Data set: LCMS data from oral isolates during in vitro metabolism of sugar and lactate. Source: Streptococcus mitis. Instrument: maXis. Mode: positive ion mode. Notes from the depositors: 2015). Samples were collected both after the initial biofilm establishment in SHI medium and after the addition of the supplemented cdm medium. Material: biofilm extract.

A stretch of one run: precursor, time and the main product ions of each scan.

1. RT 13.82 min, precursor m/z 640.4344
129.9928 (I=679)
150.1249 (I=446)
198.8646 (I=660)
216.9184 (I=485)
226.9490 (I=999)
232.8898 (I=427)
232.9126 (I=523)
265.9562 (I=533)
282.8971 (I=630)
285.8134 (I=427)
293.0932 (I=553)
297.9410 (I=611)
298.9037 (I=436)
309.9911 (I=475)
327.2007 (I=495)
336.9290 (I=436)
362.9234 (I=679)
438.9478 (I=504)
464.9142 (I=485)
472.9016 (I=465)
497.8242 (I=708)
499.2728 (I=495)
524.3542 (I=766)
557.4827 (I=591)
637.5547 (I=688)
638.5331 (I=717)
638.5745 (I=679)
638.6149 (I=834)

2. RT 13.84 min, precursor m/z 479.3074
156.9919 (I=90)
158.9692 (I=86)
173.0777 (I=51)
207.0985 (I=65)
216.0225 (I=75)
216.9256 (I=136)
240.2300 (I=54)
252.0821 (I=96)
256.2624 (I=105)
260.9462 (I=81)
266.0862 (I=101)
268.0865 (I=59)
275.1581 (I=81)
276.9404 (I=69)
278.0905 (I=125)
282.3251 (I=58)
309.9913 (I=54)
313.0966 (I=58)
314.0828 (I=52)
317.1630 (I=98)
331.1837 (I=65)
342.8676 (I=69)
344.8605 (I=58)
369.3938 (I=92)
409.0653 (I=78)
477.3336 (I=54)
477.4293 (I=55)
479.3125 (I=999)

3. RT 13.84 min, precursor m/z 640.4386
150.1272 (I=150)
158.9692 (I=210)
162.9993 (I=110)
173.0752 (I=110)
200.9524 (I=168)
216.9227 (I=186)
226.9448 (I=115)
239.9648 (I=108)
244.8450 (I=154)
371.1823 (I=152)
378.9951 (I=129)
402.9379 (I=127)
430.9292 (I=115)
455.3136 (I=104)
467.3336 (I=145)
471.1792 (I=117)
486.8816 (I=108)
502.9039 (I=115)
505.1782 (I=117)
514.8820 (I=106)
557.3748 (I=134)
573.8697 (I=163)
593.5591 (I=108)
616.8733 (I=124)
621.6646 (I=138)
638.4099 (I=140)
638.6661 (I=214)
640.4453 (I=999)

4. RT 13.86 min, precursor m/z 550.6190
107.9692 (I=135)
150.1324 (I=117)
240.2794 (I=97)
243.2191 (I=128)
254.2799 (I=113)
265.9589 (I=214)
282.3219 (I=86)
298.3090 (I=102)
298.3399 (I=84)
302.8082 (I=102)
333.2660 (I=113)
351.3699 (I=115)
354.8817 (I=91)
381.0049 (I=97)
391.2808 (I=113)
422.2275 (I=117)
425.7272 (I=133)
435.2658 (I=104)
445.3342 (I=95)
486.0654 (I=117)
494.5639 (I=91)
506.5705 (I=117)
508.2741 (I=84)
546.5183 (I=99)
548.4258 (I=197)
548.5347 (I=104)
548.5814 (I=177)
550.6272 (I=999)

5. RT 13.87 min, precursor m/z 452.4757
171.0103 (I=42)
185.8873 (I=91)
189.0154 (I=60)
200.1973 (I=108)
216.9216 (I=84)
228.2335 (I=185)
256.2641 (I=181)
260.9495 (I=80)
312.3260 (I=86)
315.1578 (I=68)
319.2222 (I=86)
383.2614 (I=79)
384.3102 (I=51)
447.4703 (I=51)
447.9208 (I=47)
448.1862 (I=84)
449.4975 (I=73)
450.2278 (I=62)
450.8953 (I=42)
452.4804 (I=999)

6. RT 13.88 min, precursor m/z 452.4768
135.0144 (I=35)
201.1926 (I=42)
214.9650 (I=44)
216.9186 (I=44)
227.9536 (I=31)
228.2299 (I=239)
246.9266 (I=35)
249.9097 (I=39)
256.2622 (I=68)
257.2659 (I=41)
284.2958 (I=44)
296.3426 (I=35)
298.3055 (I=52)
300.3129 (I=31)
305.1573 (I=35)
318.8169 (I=39)
329.1695 (I=25)
336.8616 (I=46)
337.9473 (I=31)
411.9970 (I=27)
413.1410 (I=27)
413.2614 (I=42)
414.9755 (I=33)
449.3835 (I=33)
450.3206 (I=27)
450.3502 (I=27)
450.4051 (I=32)
452.4832 (I=999)

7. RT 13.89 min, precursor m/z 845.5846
123.1134 (I=567)
136.1099 (I=639)
150.1237 (I=999)
158.9692 (I=535)
173.0490 (I=731)
200.9550 (I=525)
217.1004 (I=505)
218.9370 (I=577)
226.9583 (I=535)
244.9824 (I=505)
268.2984 (I=525)
301.2171 (I=587)
336.9322 (I=556)
374.1599 (I=515)
470.9287 (I=690)
520.5669 (I=649)
521.7919 (I=607)
540.2830 (I=556)
541.8893 (I=546)
562.5082 (I=515)
588.5515 (I=607)
596.8318 (I=505)
642.8046 (I=670)
669.1563 (I=525)
805.0052 (I=577)
817.9766 (I=515)
842.5326 (I=597)
843.9589 (I=742)

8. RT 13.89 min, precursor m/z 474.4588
113.1332 (I=104)
135.0043 (I=282)
148.0813 (I=118)
150.1310 (I=115)
170.9583 (I=80)
200.9528 (I=249)
202.9920 (I=89)
226.9511 (I=115)
250.9207 (I=69)
259.1074 (I=73)
268.9704 (I=100)
270.9742 (I=266)
271.9816 (I=64)
275.9444 (I=169)
310.2998 (I=138)
336.9182 (I=91)
337.6949 (I=82)
407.1535 (I=87)
416.1886 (I=58)
416.7369 (I=107)
417.2612 (I=71)
469.0907 (I=78)
471.3348 (I=73)
471.3668 (I=133)
472.3412 (I=87)
472.4286 (I=113)
474.4647 (I=999)

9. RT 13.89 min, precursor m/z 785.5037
146.9886 (I=504)
150.1281 (I=788)
151.1371 (I=706)
172.1130 (I=467)
173.0830 (I=504)
184.0729 (I=678)
211.0553 (I=495)
216.9127 (I=458)
218.9164 (I=467)
226.9509 (I=458)
282.0677 (I=486)
309.1370 (I=486)
312.9629 (I=596)
339.2144 (I=513)
404.9379 (I=458)
415.2837 (I=559)
420.9362 (I=651)
435.2698 (I=458)
457.3331 (I=532)
464.5070 (I=852)
484.7805 (I=559)
590.8660 (I=477)
617.3481 (I=486)
619.6199 (I=486)
647.5361 (I=477)
782.7562 (I=467)
783.5771 (I=467)
785.5124 (I=999)

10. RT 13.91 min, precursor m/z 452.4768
102.0933 (I=40)
125.0932 (I=29)
135.0027 (I=38)
142.1572 (I=35)
158.1496 (I=39)
172.1728 (I=29)
173.1352 (I=29)
216.9213 (I=35)
223.2424 (I=25)
228.2335 (I=101)
246.2419 (I=24)
255.1499 (I=32)
256.2627 (I=53)
257.2651 (I=24)
259.1263 (I=25)
270.2838 (I=28)
282.3215 (I=33)
284.3017 (I=35)
296.9147 (I=25)
312.3221 (I=32)
314.9973 (I=34)
315.1669 (I=28)
350.2959 (I=24)
382.3186 (I=38)
411.3302 (I=23)
439.2979 (I=30)
450.3750 (I=55)
452.4815 (I=999)

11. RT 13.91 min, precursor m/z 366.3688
100.0744 (I=132)
138.0934 (I=146)
142.1192 (I=148)
149.1340 (I=130)
156.1387 (I=153)
158.9590 (I=158)
182.8954 (I=118)
184.1680 (I=68)
195.1744 (I=104)
240.2329 (I=160)
245.2218 (I=82)
263.2206 (I=155)
282.2713 (I=104)
297.2989 (I=92)
310.3084 (I=163)
320.8596 (I=106)
322.3515 (I=94)
325.2128 (I=122)
331.3308 (I=87)
349.3478 (I=250)
350.1804 (I=94)
364.1755 (I=127)
364.3578 (I=80)
366.3715 (I=999)

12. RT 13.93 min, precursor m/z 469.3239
129.9883 (I=10)
156.1363 (I=10)
171.0076 (I=10)
189.0179 (I=8)
200.9501 (I=11)
202.1817 (I=9)
226.9494 (I=9)
262.8625 (I=8)
262.9431 (I=9)
265.9650 (I=12)
270.9813 (I=8)
284.2846 (I=9)
329.1704 (I=18)
330.1666 (I=10)
336.9856 (I=11)
344.2249 (I=9)
370.3926 (I=8)
371.1706 (I=8)
464.1200 (I=8)
464.3137 (I=7)
465.5711 (I=7)
466.0435 (I=9)
466.4948 (I=9)
466.5371 (I=15)
466.9634 (I=10)
467.3185 (I=24)
467.5363 (I=13)
469.3293 (I=999)

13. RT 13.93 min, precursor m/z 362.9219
90.9851 (I=115)
129.9860 (I=85)
158.9630 (I=523)
226.9508 (I=999)
248.9258 (I=135)
254.2511 (I=135)
294.9428 (I=103)
322.1301 (I=115)
361.1436 (I=122)
361.1815 (I=131)
361.3176 (I=117)

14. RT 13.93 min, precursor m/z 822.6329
129.9883 (I=99)
136.1183 (I=149)
150.1255 (I=220)
158.9616 (I=112)
216.9222 (I=116)
218.9781 (I=97)
233.1815 (I=106)
320.1970 (I=147)
359.8664 (I=91)
404.9256 (I=100)
408.7593 (I=91)
450.8446 (I=95)
482.3206 (I=118)
484.2939 (I=91)
541.3888 (I=99)
549.8448 (I=102)
588.5221 (I=104)
591.5145 (I=97)
642.5519 (I=100)
661.5976 (I=106)
675.4229 (I=97)
780.5677 (I=104)
786.5119 (I=93)
808.6524 (I=93)
818.5796 (I=93)
818.8130 (I=93)
820.6992 (I=124)
822.6410 (I=999)

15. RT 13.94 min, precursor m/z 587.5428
132.9870 (I=177)
135.0027 (I=86)
136.1057 (I=106)
150.1354 (I=151)
200.9560 (I=93)
210.1512 (I=122)
221.1392 (I=148)
235.9797 (I=111)
256.2511 (I=133)
323.2348 (I=91)
323.9293 (I=82)
346.7923 (I=84)
351.9705 (I=106)
359.1645 (I=104)
449.8728 (I=104)
455.3049 (I=100)
475.9951 (I=97)
504.3999 (I=115)
519.3804 (I=109)
522.0962 (I=129)
541.3795 (I=84)
542.8577 (I=151)
543.5488 (I=84)
549.3363 (I=91)
585.3303 (I=164)
585.4675 (I=999)
585.5710 (I=102)
587.5461 (I=999)

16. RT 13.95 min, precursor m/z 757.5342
125.0109 (I=43)
135.0028 (I=34)
145.1101 (I=33)
150.0323 (I=31)
150.1287 (I=74)
179.1068 (I=34)
184.0697 (I=69)
184.8818 (I=38)
200.8962 (I=40)
226.2111 (I=35)
226.9480 (I=61)
244.9882 (I=38)
282.9407 (I=31)
363.9175 (I=43)
438.8020 (I=43)
479.3227 (I=32)
488.8874 (I=35)
557.3747 (I=44)
573.4977 (I=41)
604.4160 (I=34)
620.5414 (I=34)
622.0842 (I=32)
691.6492 (I=31)
691.8900 (I=40)
753.6365 (I=33)
754.7898 (I=75)
755.6144 (I=42)
757.5402 (I=999)

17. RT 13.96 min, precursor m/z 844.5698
150.1260 (I=98)
287.9608 (I=91)
302.8980 (I=115)
333.2876 (I=102)
389.1709 (I=111)
393.2529 (I=118)
397.4198 (I=98)
408.3088 (I=124)
439.1439 (I=113)
450.8611 (I=115)
469.3462 (I=124)
472.9043 (I=93)
476.8466 (I=98)
494.1278 (I=122)
494.5658 (I=98)
498.8906 (I=104)
520.5740 (I=142)
523.5889 (I=107)
570.4991 (I=100)
660.9083 (I=118)
665.5828 (I=124)
733.4653 (I=95)
801.0006 (I=107)
836.3957 (I=129)
840.7181 (I=95)
842.5021 (I=102)
842.6417 (I=124)
844.5809 (I=999)

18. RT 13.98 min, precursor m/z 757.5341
136.1220 (I=577)
150.1226 (I=568)
151.1289 (I=660)
172.1132 (I=477)
175.9593 (I=568)
184.0738 (I=596)
216.9284 (I=999)
226.9609 (I=477)
311.2575 (I=953)
328.9131 (I=449)
335.1906 (I=431)
363.3028 (I=623)
438.3061 (I=687)
470.3371 (I=486)
472.8871 (I=486)
482.4520 (I=522)
544.4728 (I=458)
617.5189 (I=605)
686.4722 (I=431)
688.6222 (I=669)
689.6175 (I=467)
698.6177 (I=431)
714.5463 (I=422)
720.9820 (I=495)
739.5958 (I=495)
753.5438 (I=532)
754.4948 (I=623)
754.6915 (I=412)

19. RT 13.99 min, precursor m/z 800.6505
93.0777 (I=156)
136.1107 (I=245)
150.1253 (I=116)
158.9619 (I=113)
204.0936 (I=129)
229.1390 (I=159)
247.2363 (I=125)
252.2630 (I=172)
264.2163 (I=145)
264.2683 (I=999)
265.2689 (I=722)
266.2828 (I=274)
282.2764 (I=154)
283.2841 (I=120)
367.0985 (I=122)
429.2741 (I=113)
430.9250 (I=120)
498.9330 (I=140)
602.5757 (I=238)
620.5993 (I=340)
621.5865 (I=152)
648.4378 (I=129)
732.6572 (I=116)
782.6523 (I=609)
783.6553 (I=338)
784.6368 (I=138)
797.1556 (I=122)
798.6763 (I=127)

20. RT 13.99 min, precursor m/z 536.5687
183.1136 (I=75)
194.0335 (I=57)
208.9586 (I=56)
226.9631 (I=54)
254.2830 (I=58)
262.1816 (I=75)
265.9564 (I=114)
268.3016 (I=63)
281.2060 (I=72)
282.3172 (I=110)
285.2941 (I=78)
329.1766 (I=75)
330.1740 (I=57)
413.0195 (I=62)
469.3278 (I=999)
470.3302 (I=206)
471.3241 (I=71)
471.4038 (I=61)
473.2984 (I=52)
492.5496 (I=106)
493.5485 (I=54)
495.2877 (I=51)
499.2686 (I=71)
533.3477 (I=54)
533.4443 (I=57)
533.5602 (I=92)
534.5593 (I=110)
536.5754 (I=467)

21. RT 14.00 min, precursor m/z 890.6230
151.1289 (I=82)
173.1222 (I=75)
243.9427 (I=77)
279.2203 (I=63)
282.1779 (I=77)
413.2217 (I=79)
429.3028 (I=88)
447.3483 (I=118)
447.3942 (I=69)
469.3311 (I=122)
470.3327 (I=69)
488.3010 (I=66)
543.2057 (I=70)
546.8390 (I=67)
556.8674 (I=69)
626.8586 (I=83)
639.5186 (I=65)
668.3685 (I=88)
721.4682 (I=70)
760.5418 (I=66)
818.4203 (I=95)
822.6418 (I=999)
823.6432 (I=538)
824.6536 (I=131)
844.6330 (I=90)
845.6358 (I=77)
850.0228 (I=67)
886.6946 (I=67)

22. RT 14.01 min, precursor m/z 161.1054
99.9650 (I=83)
104.0472 (I=136)
105.0586 (I=132)
119.0663 (I=107)
121.0924 (I=96)
131.0570 (I=138)
132.0820 (I=107)
134.0967 (I=134)
135.1037 (I=143)
145.0767 (I=87)
146.0822 (I=522)
147.0930 (I=138)
148.1103 (I=224)
149.1147 (I=107)
159.0947 (I=96)
161.1077 (I=999)

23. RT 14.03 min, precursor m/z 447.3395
107.9649 (I=58)
121.0222 (I=99)
141.1635 (I=277)
149.0230 (I=562)
150.1298 (I=58)
151.1288 (I=58)
158.9615 (I=102)
167.0319 (I=309)
223.0551 (I=96)
226.9599 (I=56)
229.1057 (I=108)
289.1724 (I=72)
290.1752 (I=55)
307.1870 (I=89)
382.2991 (I=72)
404.3450 (I=94)
422.0266 (I=53)
441.6663 (I=53)
443.0476 (I=43)
445.2209 (I=82)
445.3386 (I=131)
447.3455 (I=999)

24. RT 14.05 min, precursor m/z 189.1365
134.0967 (I=399)
135.1032 (I=167)
146.1117 (I=93)
148.1079 (I=100)
149.1194 (I=555)
150.1215 (I=88)
158.0972 (I=107)
162.1239 (I=51)
173.1093 (I=90)
174.1320 (I=91)
176.1363 (I=95)
176.2261 (I=58)
186.9933 (I=84)
187.1204 (I=97)
189.1389 (I=999)

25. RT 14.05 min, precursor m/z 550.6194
101.0405 (I=77)
106.9685 (I=74)
158.9617 (I=57)
234.9232 (I=70)
242.8530 (I=101)
256.2704 (I=74)
266.2876 (I=59)
274.1094 (I=87)
282.3118 (I=74)
298.3316 (I=114)
298.3457 (I=65)
314.9624 (I=79)
349.1797 (I=70)
365.8985 (I=65)
404.9099 (I=87)
447.3355 (I=67)
469.3568 (I=90)
482.9594 (I=101)
483.3444 (I=112)
483.9265 (I=69)
505.5542 (I=64)
508.5613 (I=85)
511.3297 (I=84)
536.5609 (I=69)
547.3747 (I=67)
548.2924 (I=69)
548.4313 (I=74)
550.6252 (I=999)

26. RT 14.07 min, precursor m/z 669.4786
134.9983 (I=36)
150.1256 (I=87)
158.9616 (I=52)
159.9746 (I=57)
174.9655 (I=39)
184.8874 (I=39)
197.9762 (I=37)
199.1119 (I=39)
200.9550 (I=58)
226.9519 (I=52)
228.9524 (I=57)
269.1403 (I=37)
282.2919 (I=46)
311.2964 (I=44)
354.8968 (I=43)
430.9212 (I=57)
469.3253 (I=112)
470.3180 (I=37)
511.3839 (I=46)
539.6219 (I=42)
566.8879 (I=44)
610.7990 (I=53)
666.4565 (I=63)
666.5953 (I=45)
666.7186 (I=70)
667.0167 (I=43)
667.7828 (I=116)
669.4866 (I=999)

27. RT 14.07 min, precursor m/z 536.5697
107.9692 (I=73)
129.9862 (I=88)
235.9096 (I=92)
254.2800 (I=106)
265.9645 (I=88)
281.2696 (I=70)
282.2843 (I=78)
282.3235 (I=70)
284.2921 (I=333)
285.3079 (I=90)
290.9611 (I=95)
307.9870 (I=76)
314.3412 (I=70)
329.1768 (I=155)
401.9480 (I=73)
404.9021 (I=75)
450.9884 (I=73)
451.1237 (I=94)
469.3267 (I=923)
469.3828 (I=94)
469.9060 (I=72)
470.3339 (I=223)
492.5477 (I=235)
531.7636 (I=85)
534.4248 (I=81)
534.5594 (I=90)
534.6102 (I=142)
536.5758 (I=999)

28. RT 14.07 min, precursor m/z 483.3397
91.0517 (I=71)
150.1324 (I=117)
162.1265 (I=94)
165.0896 (I=65)
165.1689 (I=121)
171.0000 (I=71)
173.0805 (I=106)
189.0127 (I=71)
193.0977 (I=70)
198.2255 (I=97)
226.9512 (I=77)
256.2673 (I=104)
269.8754 (I=90)
270.9751 (I=66)
276.9638 (I=95)
309.2176 (I=78)
344.8607 (I=95)
349.0088 (I=97)
381.3159 (I=63)
383.3277 (I=46)
413.2585 (I=58)
479.2708 (I=58)
480.5578 (I=432)
481.2659 (I=102)
481.3275 (I=135)
481.3951 (I=78)
481.5559 (I=293)
483.3456 (I=999)

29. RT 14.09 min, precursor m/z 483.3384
109.1178 (I=43)
135.0028 (I=67)
149.1050 (I=78)
150.1250 (I=43)
150.9308 (I=37)
200.9498 (I=59)
226.9451 (I=50)
254.2830 (I=48)
268.3049 (I=50)
271.9816 (I=63)
280.9557 (I=63)
331.1728 (I=51)
343.1884 (I=52)
348.9268 (I=35)
369.7190 (I=39)
370.2856 (I=43)
415.1133 (I=41)
439.3604 (I=40)
442.2985 (I=75)
461.2784 (I=60)
463.2167 (I=40)
466.4262 (I=37)
480.5433 (I=169)
481.2506 (I=35)
481.2986 (I=50)
481.3694 (I=54)
481.5520 (I=97)
483.3451 (I=999)

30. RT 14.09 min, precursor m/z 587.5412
109.0970 (I=56)
135.0005 (I=55)
158.9617 (I=64)
169.9838 (I=43)
226.9541 (I=42)
256.8952 (I=50)
286.9958 (I=44)
310.3243 (I=51)
312.9699 (I=54)
372.9558 (I=42)
378.8169 (I=71)
380.9543 (I=44)
433.9794 (I=46)
450.8528 (I=57)
454.8763 (I=52)
467.1916 (I=46)
485.3546 (I=48)
517.1243 (I=41)
518.1340 (I=59)
544.9885 (I=48)
545.5415 (I=53)
548.9821 (I=64)
567.5463 (I=50)
584.3776 (I=40)
584.5797 (I=57)
585.4735 (I=126)
586.0347 (I=47)
587.5475 (I=999)

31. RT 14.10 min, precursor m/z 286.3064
136.8428 (I=431)
150.0202 (I=394)
216.9151 (I=431)
217.1043 (I=999)
239.1509 (I=532)
268.2984 (I=385)
284.2959 (I=358)
284.3351 (I=229)

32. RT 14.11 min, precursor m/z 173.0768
131.0798 (I=65)
134.0955 (I=35)
135.1031 (I=80)
144.0643 (I=47)
145.0766 (I=31)
146.0779 (I=53)
157.1002 (I=45)
159.1047 (I=59)
160.1019 (I=54)
173.0791 (I=999)

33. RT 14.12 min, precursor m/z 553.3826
150.1299 (I=58)
175.0654 (I=60)
197.9816 (I=50)
215.0874 (I=80)
216.9156 (I=46)
254.2829 (I=57)
263.1885 (I=51)
269.3065 (I=51)
282.3120 (I=107)
285.0032 (I=51)
298.3514 (I=88)
313.1794 (I=234)
314.1840 (I=65)
331.1764 (I=47)
352.3926 (I=65)
352.8903 (I=54)
388.7234 (I=55)
390.1920 (I=57)
421.7939 (I=53)
483.3513 (I=60)
494.5747 (I=47)
536.5837 (I=47)
550.5198 (I=47)
550.6295 (I=326)
551.2225 (I=48)
551.5842 (I=81)
551.6328 (I=140)
553.3896 (I=999)

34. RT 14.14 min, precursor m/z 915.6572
329.1713 (I=131)
330.1760 (I=40)
469.3283 (I=999)
470.3310 (I=372)
471.3337 (I=94)

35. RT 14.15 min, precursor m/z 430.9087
90.9775 (I=97)
150.1249 (I=76)
151.1288 (I=106)
158.9641 (I=182)
184.8872 (I=58)
226.9509 (I=999)
227.2651 (I=99)
227.9547 (I=106)
265.9725 (I=81)
294.9359 (I=87)
318.1951 (I=66)
318.8700 (I=89)
362.9288 (I=159)
372.1643 (I=97)
386.9753 (I=58)
390.2748 (I=74)
411.3022 (I=55)
427.4656 (I=57)
428.3425 (I=46)
429.2038 (I=78)
429.3234 (I=90)
429.3770 (I=96)

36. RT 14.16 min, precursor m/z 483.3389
150.1250 (I=24)
218.9251 (I=29)
242.2825 (I=19)
275.1217 (I=24)
329.1621 (I=16)
330.1920 (I=27)
341.2112 (I=22)
370.3276 (I=30)
407.2799 (I=22)
413.3755 (I=30)
418.9294 (I=21)
436.4954 (I=23)
443.3202 (I=19)
462.4887 (I=24)
468.8319 (I=16)
479.9416 (I=12)
480.4339 (I=23)
480.5076 (I=51)
480.5500 (I=84)
481.2636 (I=22)
481.2941 (I=25)
481.3409 (I=34)
481.5534 (I=144)
483.3446 (I=999)

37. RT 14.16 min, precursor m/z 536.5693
97.0672 (I=31)
134.9982 (I=30)
142.1264 (I=32)
223.1176 (I=32)
242.2856 (I=29)
254.2874 (I=88)
255.2827 (I=30)
264.2731 (I=34)
270.3102 (I=32)
282.3120 (I=63)
284.2545 (I=46)
284.2914 (I=154)
285.2951 (I=64)
340.3600 (I=35)
361.2837 (I=36)
364.9167 (I=39)
368.3846 (I=42)
456.6777 (I=28)
468.1771 (I=31)
469.3319 (I=252)
470.3249 (I=76)
471.3285 (I=34)
492.5525 (I=78)
493.5556 (I=35)
520.5361 (I=57)
521.5462 (I=37)
533.5463 (I=32)
536.5743 (I=999)

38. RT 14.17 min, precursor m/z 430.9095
156.9531 (I=50)
158.9623 (I=197)
161.0284 (I=54)
175.0312 (I=84)
186.9387 (I=32)
191.0784 (I=78)
226.9518 (I=999)
227.9563 (I=65)
246.2390 (I=72)
277.0198 (I=45)
304.0074 (I=40)
363.9175 (I=60)
380.2242 (I=40)
385.3133 (I=47)
393.2964 (I=44)
408.0836 (I=38)
428.3632 (I=73)
429.3178 (I=171)
429.3812 (I=33)

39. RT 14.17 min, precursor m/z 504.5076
111.0409 (I=152)
135.0016 (I=144)
163.1543 (I=212)
165.9267 (I=118)
173.0777 (I=155)
175.0312 (I=158)
184.8893 (I=135)
189.0098 (I=115)
236.9437 (I=118)
256.2957 (I=247)
265.9693 (I=132)
266.2517 (I=146)
300.9891 (I=158)
320.8633 (I=123)
343.9075 (I=164)
366.3781 (I=129)
373.3325 (I=144)
381.1911 (I=152)
400.2696 (I=155)
433.2209 (I=121)
457.3116 (I=158)
488.5121 (I=129)
495.9920 (I=184)
501.3440 (I=164)
502.3761 (I=149)
502.4308 (I=149)
502.5111 (I=149)
504.5134 (I=999)

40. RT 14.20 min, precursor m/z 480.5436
107.9671 (I=130)
158.9617 (I=122)
175.0839 (I=95)
187.0777 (I=95)
197.1788 (I=124)
216.9187 (I=95)
217.0975 (I=89)
218.9252 (I=87)
226.2561 (I=115)
226.9576 (I=105)
243.9428 (I=95)
261.1296 (I=118)
279.1507 (I=61)
296.2946 (I=91)
396.9956 (I=81)
406.3529 (I=65)
415.2635 (I=87)
426.7626 (I=85)
462.9556 (I=115)
466.4221 (I=81)
476.7947 (I=67)
477.3381 (I=69)
477.4743 (I=97)
478.3387 (I=57)
478.3823 (I=115)
478.4904 (I=67)
478.8002 (I=73)
480.5471 (I=999)

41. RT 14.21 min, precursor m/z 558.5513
147.9964 (I=91)
158.1021 (I=99)
158.9629 (I=186)
163.0729 (I=89)
203.9088 (I=103)
213.1595 (I=95)
226.9513 (I=93)
255.2359 (I=99)
261.1358 (I=128)
266.9666 (I=106)
268.9572 (I=99)
270.3036 (I=83)
282.2414 (I=87)
287.9034 (I=91)
323.0345 (I=114)
352.8932 (I=211)
353.1028 (I=87)
404.9257 (I=97)
405.3182 (I=103)
420.8757 (I=203)
424.1474 (I=124)
441.4490 (I=99)
515.3696 (I=87)
540.5464 (I=126)
541.4490 (I=116)
555.4686 (I=85)
556.5832 (I=97)
558.5583 (I=999)

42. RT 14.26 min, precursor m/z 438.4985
107.9671 (I=85)
123.1135 (I=133)
135.0006 (I=85)
150.1300 (I=107)
158.9643 (I=153)
218.9224 (I=81)
225.8463 (I=127)
226.9573 (I=103)
227.0832 (I=57)
228.2664 (I=120)
233.9148 (I=144)
242.8500 (I=79)
284.2951 (I=66)
304.9837 (I=81)
350.3859 (I=81)
356.9544 (I=142)
357.1387 (I=96)
368.7786 (I=85)
369.1111 (I=96)
370.9104 (I=116)
371.0714 (I=116)
371.8904 (I=79)
398.1228 (I=90)
421.3449 (I=83)
435.3408 (I=116)
436.4044 (I=146)
436.4959 (I=131)
438.5049 (I=999)

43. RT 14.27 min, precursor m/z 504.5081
149.0274 (I=161)
171.0078 (I=155)
175.0261 (I=131)
201.0742 (I=181)
216.9187 (I=155)
218.9077 (I=161)
226.9513 (I=170)
235.0698 (I=181)
242.9276 (I=238)
269.3101 (I=143)
279.1575 (I=137)
313.0018 (I=170)
360.3125 (I=166)
380.9546 (I=131)
384.0958 (I=155)
388.8652 (I=131)
398.9850 (I=143)
404.4137 (I=128)
438.9901 (I=175)
457.2015 (I=158)
463.3414 (I=134)
484.9605 (I=146)
501.4594 (I=164)
501.5264 (I=235)
502.2931 (I=152)
502.4300 (I=256)
502.4842 (I=152)
504.5140 (I=999)

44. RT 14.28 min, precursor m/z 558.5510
133.0651 (I=141)
134.9959 (I=110)
144.0382 (I=106)
148.9326 (I=90)
158.9641 (I=110)
216.9187 (I=95)
217.1004 (I=152)
226.9452 (I=103)
234.1796 (I=117)
261.1360 (I=185)
286.9150 (I=81)
304.9766 (I=101)
352.8911 (I=134)
354.0012 (I=95)
354.8967 (I=106)
354.9792 (I=97)
363.2044 (I=84)
420.8757 (I=132)
503.2390 (I=77)
515.3159 (I=77)
517.4007 (I=88)
543.4844 (I=136)
555.5758 (I=77)
555.8679 (I=141)
556.5330 (I=97)
556.5814 (I=95)
556.6189 (I=86)
558.5537 (I=999)

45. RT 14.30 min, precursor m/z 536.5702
102.0899 (I=15)
129.9891 (I=23)
134.9981 (I=23)
158.1571 (I=12)
158.9741 (I=11)
186.1826 (I=14)
197.9731 (I=12)
199.9888 (I=13)
253.0782 (I=11)
254.2859 (I=25)
265.9602 (I=37)
270.3137 (I=26)
284.2936 (I=139)
285.2995 (I=40)
312.3225 (I=12)
325.3169 (I=11)
326.3300 (I=13)
333.1472 (I=14)
340.3623 (I=13)
341.3654 (I=12)
366.1299 (I=20)
492.2800 (I=13)
492.5487 (I=47)
493.5483 (I=14)
497.3585 (I=26)
520.5328 (I=12)
533.0394 (I=13)
536.5753 (I=999)

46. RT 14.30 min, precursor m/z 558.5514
129.9860 (I=52)
135.0027 (I=56)
177.1677 (I=62)
212.1205 (I=55)
216.9221 (I=101)
217.1060 (I=55)
218.9162 (I=56)
226.9512 (I=114)
270.9758 (I=63)
271.9945 (I=48)
283.3289 (I=85)
286.9585 (I=50)
294.9409 (I=112)
323.8826 (I=49)
352.8935 (I=99)
354.8981 (I=57)
354.9975 (I=63)
357.2434 (I=46)
362.9308 (I=49)
407.2596 (I=52)
420.8821 (I=91)
477.0245 (I=46)
488.8726 (I=52)
528.8062 (I=49)
555.4719 (I=63)
555.5059 (I=61)
556.4628 (I=89)
558.5578 (I=999)

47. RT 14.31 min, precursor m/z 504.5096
140.0461 (I=186)
158.9691 (I=277)
217.1793 (I=177)
226.9479 (I=234)
243.9394 (I=216)
247.1766 (I=190)
270.9845 (I=169)
299.0172 (I=151)
302.0595 (I=108)
311.9916 (I=173)
320.8596 (I=255)
322.1443 (I=199)
363.3405 (I=281)
366.9342 (I=182)
368.9958 (I=238)
369.8947 (I=195)
371.1551 (I=186)
371.2165 (I=190)
433.9790 (I=156)
463.9748 (I=182)
487.0393 (I=311)
501.3243 (I=229)
501.3961 (I=212)
501.5120 (I=169)
502.4907 (I=117)
502.5331 (I=138)
504.5128 (I=999)

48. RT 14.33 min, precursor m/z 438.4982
107.9649 (I=42)
175.0364 (I=48)
189.1411 (I=39)
214.2526 (I=59)
215.2538 (I=39)
217.1060 (I=66)
226.9573 (I=53)
228.9551 (I=37)
233.9418 (I=38)
243.9395 (I=40)
368.8621 (I=67)
401.0383 (I=40)
436.2292 (I=34)
436.4869 (I=54)
438.5011 (I=999)

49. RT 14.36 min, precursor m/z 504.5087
90.9756 (I=118)
184.8926 (I=118)
226.9509 (I=146)
227.1818 (I=102)
230.9681 (I=113)
246.1889 (I=132)
265.9724 (I=105)
271.9157 (I=102)
279.2667 (I=85)
284.3400 (I=107)
298.9759 (I=85)
301.1720 (I=118)
357.1381 (I=140)
388.8556 (I=91)
393.9832 (I=110)
396.3094 (I=149)
400.2455 (I=96)
437.1940 (I=107)
437.2356 (I=102)
488.5206 (I=151)
500.3717 (I=138)
501.3532 (I=245)
502.3519 (I=99)
502.4841 (I=116)
502.5225 (I=217)
504.5110 (I=999)

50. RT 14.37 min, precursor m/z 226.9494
100.0745 (I=700)
110.1117 (I=446)
111.1147 (I=454)
142.1288 (I=284)
158.9660 (I=999)
161.1092 (I=354)
165.1712 (I=653)
166.0702 (I=438)
167.1852 (I=615)
168.0690 (I=461)
170.0930 (I=369)
184.2064 (I=884)
185.2040 (I=423)
198.1132 (I=369)
209.1887 (I=331)
211.1260 (I=761)
225.1396 (I=361)

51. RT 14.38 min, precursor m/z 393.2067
134.0932 (I=118)
158.9611 (I=84)
197.9732 (I=101)
217.0914 (I=82)
217.9250 (I=55)
226.9543 (I=97)
243.2810 (I=95)
265.9628 (I=50)
312.3257 (I=97)
322.9629 (I=53)
325.2094 (I=71)
329.9605 (I=101)
335.2816 (I=111)
346.3366 (I=92)
354.9826 (I=118)
377.1877 (I=88)
391.1973 (I=143)
391.3096 (I=53)
393.2086 (I=999)
